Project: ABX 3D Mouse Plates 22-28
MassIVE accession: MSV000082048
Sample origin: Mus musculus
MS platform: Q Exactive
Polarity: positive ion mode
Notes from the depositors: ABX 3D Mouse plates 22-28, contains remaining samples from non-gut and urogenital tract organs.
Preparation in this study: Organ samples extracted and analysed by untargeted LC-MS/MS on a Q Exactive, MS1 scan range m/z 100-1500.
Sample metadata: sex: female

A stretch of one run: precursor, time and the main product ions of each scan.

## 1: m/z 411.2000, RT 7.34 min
m/z, intensity
130.9999, 239
140.9842, 252
142.9998, 335
145.0155, 251
153.0210, 324
157.0159, 474
167.0362, 321
169.0156, 199
170.9946, 175
171.0311, 237
174.9897, 215
181.0521, 460
183.0310, 222
185.0102, 368
185.0467, 169
189.0054, 523
195.0677, 367
199.0261, 259
201.0058, 331
203.0207, 283
209.0833, 234
215.0209, 614
229.0007, 374
229.0367, 458
231.0159, 322
233.0832, 164
243.0159, 573
243.0527, 228
245.0311, 246
257.0315, 559
271.0467, 213
334.1530, 188
336.1692, 611
337.1712, 322
383.2102, 248
411.2037, 999

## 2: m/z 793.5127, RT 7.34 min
m/z, intensity
319.1940, 999
320.1967, 97
337.2044, 746
338.2074, 63
360.2206, 40
393.2308, 399
394.2343, 44
439.2367, 55

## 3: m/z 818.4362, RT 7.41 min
m/z, intensity
62.9821, 200
88.9974, 197
162.9070, 117
184.0731, 46
323.1955, 39
325.2111, 999
326.2145, 107
428.1580, 64
818.4346, 40

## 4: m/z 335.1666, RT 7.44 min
m/z, intensity
63.0676, 25
65.8856, 30
72.9372, 53
81.0701, 34
85.8764, 33
140.9838, 43
174.9897, 73
179.1435, 71
185.0110, 50
189.0053, 139
203.0209, 51
225.0414, 132
240.1818, 28
331.1352, 139
333.1504, 256
335.1669, 999

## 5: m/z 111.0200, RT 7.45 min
m/z, intensity
69.0701, 40
70.9420, 27
77.9989, 47
78.9990, 41
87.0040, 208
88.0042, 999
89.0019, 251
97.0095, 397
98.0071, 85

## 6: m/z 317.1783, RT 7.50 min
m/z, intensity
56.9651, 53
63.0829, 9
71.9522, 10
117.9592, 17
135.8921, 14
274.0252, 12
295.2206, 12
317.1780, 999

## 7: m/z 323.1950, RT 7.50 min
m/z, intensity
72.9372, 45
95.0854, 24
140.0822, 25
150.9096, 29
279.1034, 60
281.1192, 138
283.1344, 46
299.1297, 136
300.1485, 165
301.1448, 473
318.1595, 45
319.1568, 225
323.1953, 999

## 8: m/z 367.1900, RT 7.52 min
m/z, intensity
116.9718, 348
116.9842, 179
130.9999, 174
140.0002, 78
141.0208, 52
142.9999, 112
145.0158, 167
153.0208, 57
155.0365, 70
156.9793, 55
157.0155, 131
158.9950, 282
159.0313, 56
167.0367, 82
169.0521, 46
170.9944, 175
173.0105, 490
174.9898, 489
177.0056, 316
181.0520, 169
183.0676, 53
185.0105, 123
187.0263, 142
189.0053, 546
191.0212, 101
199.0264, 95
203.0207, 134
213.0420, 60
285.1347, 250
302.1478, 51
303.1456, 999
304.1484, 81
321.1565, 500
326.1615, 82
339.1685, 101
344.1719, 77

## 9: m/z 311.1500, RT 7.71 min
m/z, intensity
69.0701, 23
116.9844, 63
131.0001, 308
139.0048, 23
140.9843, 81
143.0000, 223
145.0154, 90
146.9946, 21
153.0209, 119
154.9996, 50
155.0359, 21
156.9798, 37
157.0157, 162
167.0365, 155
169.0159, 61
170.9949, 238
171.0310, 91
174.9898, 556
181.0521, 162
183.0312, 42
185.0106, 446
185.0468, 58
189.0054, 999
190.0084, 23
195.0675, 100
199.0260, 235
203.0211, 419
205.0520, 36
207.0679, 38
209.0829, 74
213.0417, 106
217.0363, 67
225.0413, 41
307.1209, 23
309.1373, 89
311.1508, 57

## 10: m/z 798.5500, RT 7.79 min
m/z, intensity
89.8619, 22
184.0734, 161
321.2091, 654
322.2115, 238
339.2205, 999
340.2231, 393
357.2315, 45
395.2463, 385
396.2495, 142
441.2505, 169
442.2571, 49
481.3742, 31
791.8370, 34

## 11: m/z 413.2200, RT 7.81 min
m/z, intensity
131.0000, 361
140.9844, 122
143.0000, 156
145.0158, 165
153.0206, 128
157.0158, 298
166.9846, 308
167.0367, 174
169.0156, 147
171.0311, 173
174.9899, 180
181.0522, 327
185.0103, 191
189.0054, 353
195.0677, 242
199.0259, 146
203.0206, 191
205.0003, 318
209.0838, 163
217.0366, 259
223.0994, 124
227.0206, 114
231.0161, 453
233.0315, 164
235.0986, 131
241.0368, 238
245.0314, 999
255.0522, 112
259.0471, 737
273.0629, 383
287.0780, 140
315.1096, 162
338.1851, 126
356.1951, 129
411.2033, 117
413.2200, 839

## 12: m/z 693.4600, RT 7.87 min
m/z, intensity
57.0095, 25
73.0844, 33
121.0865, 32
126.0338, 29
167.0362, 43
170.9953, 75
174.9900, 143
182.9969, 30
185.0104, 148
189.0055, 268
195.0674, 40
199.0260, 75
203.0208, 160
213.0419, 52
225.0417, 189
239.0574, 136
335.1545, 50
337.1663, 999
338.1764, 59
372.7942, 33
535.4005, 35
657.7606, 41

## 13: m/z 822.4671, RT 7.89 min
m/z, intensity
62.9821, 70
88.9974, 251
116.9922, 29
162.9070, 84
184.0737, 26
327.2265, 999
328.2300, 98
427.1518, 27
430.1765, 123
444.1520, 56
459.1805, 23
822.4741, 62

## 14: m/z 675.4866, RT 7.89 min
m/z, intensity
56.9650, 22
82.0195, 22
109.0561, 22
140.9955, 25
319.1563, 36
319.1938, 999
320.1973, 135
321.2100, 421
322.2081, 33
337.2047, 859
338.2068, 55
339.2206, 803
340.2230, 91
395.2481, 117
445.7231, 26
508.4139, 25
675.4865, 35

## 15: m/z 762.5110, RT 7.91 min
m/z, intensity
60.0812, 27
86.0964, 121
124.9997, 45
184.0731, 999
185.0767, 166
186.0776, 41

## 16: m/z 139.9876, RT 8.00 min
m/z, intensity
57.9352, 174
74.0966, 54
98.9612, 98
116.9717, 999
139.9877, 47

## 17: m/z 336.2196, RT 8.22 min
m/z, intensity
52.9548, 29
56.9650, 31
71.9521, 25
218.8693, 33
295.1937, 175
296.1999, 27
313.2044, 999
314.2063, 41
331.2156, 300
336.2210, 44

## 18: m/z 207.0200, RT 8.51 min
m/z, intensity
115.9639, 999
116.9716, 32
133.9745, 254
156.9902, 38
165.9908, 67
184.0014, 133

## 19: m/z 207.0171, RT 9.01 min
m/z, intensity
115.9640, 999
116.9716, 47
133.9745, 246
156.9906, 40
165.1136, 45
165.9906, 55
184.0014, 101

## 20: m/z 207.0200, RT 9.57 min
m/z, intensity
115.9639, 999
116.9718, 53
133.9744, 246
156.9906, 43
165.1133, 48
165.9905, 50
184.0010, 107

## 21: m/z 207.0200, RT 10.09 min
m/z, intensity
115.9640, 999
116.9720, 44
133.9745, 290
156.9905, 54
165.9904, 80
184.0014, 106

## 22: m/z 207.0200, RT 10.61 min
m/z, intensity
115.9640, 999
122.9246, 37
133.9745, 278
156.9907, 61
165.9906, 98
184.0014, 131

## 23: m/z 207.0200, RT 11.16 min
m/z, intensity
115.9640, 999
116.9719, 29
133.9744, 294
165.1145, 24
165.9911, 39
184.0010, 130

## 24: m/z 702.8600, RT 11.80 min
m/z, intensity
90.9765, 479
158.9639, 539
184.0737, 49
226.9513, 999
294.9377, 54
362.9267, 91

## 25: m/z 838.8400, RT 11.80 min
m/z, intensity
90.9765, 494
158.9639, 609
226.9513, 999
294.9383, 40
362.9252, 200
430.9139, 93

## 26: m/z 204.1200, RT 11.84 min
m/z, intensity
71.9404, 25
72.9373, 56
90.9478, 22
112.9666, 341
113.9636, 999
121.9566, 24
122.0711, 41
130.9772, 100
131.9741, 368
154.9901, 78
162.1025, 24
163.0975, 48
187.0977, 41

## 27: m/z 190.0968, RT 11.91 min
m/z, intensity
84.9598, 100
108.0558, 68
132.0555, 62
140.9512, 72
144.9801, 103
148.0871, 111
149.0819, 224
172.0867, 70
173.0823, 116
190.0941, 999
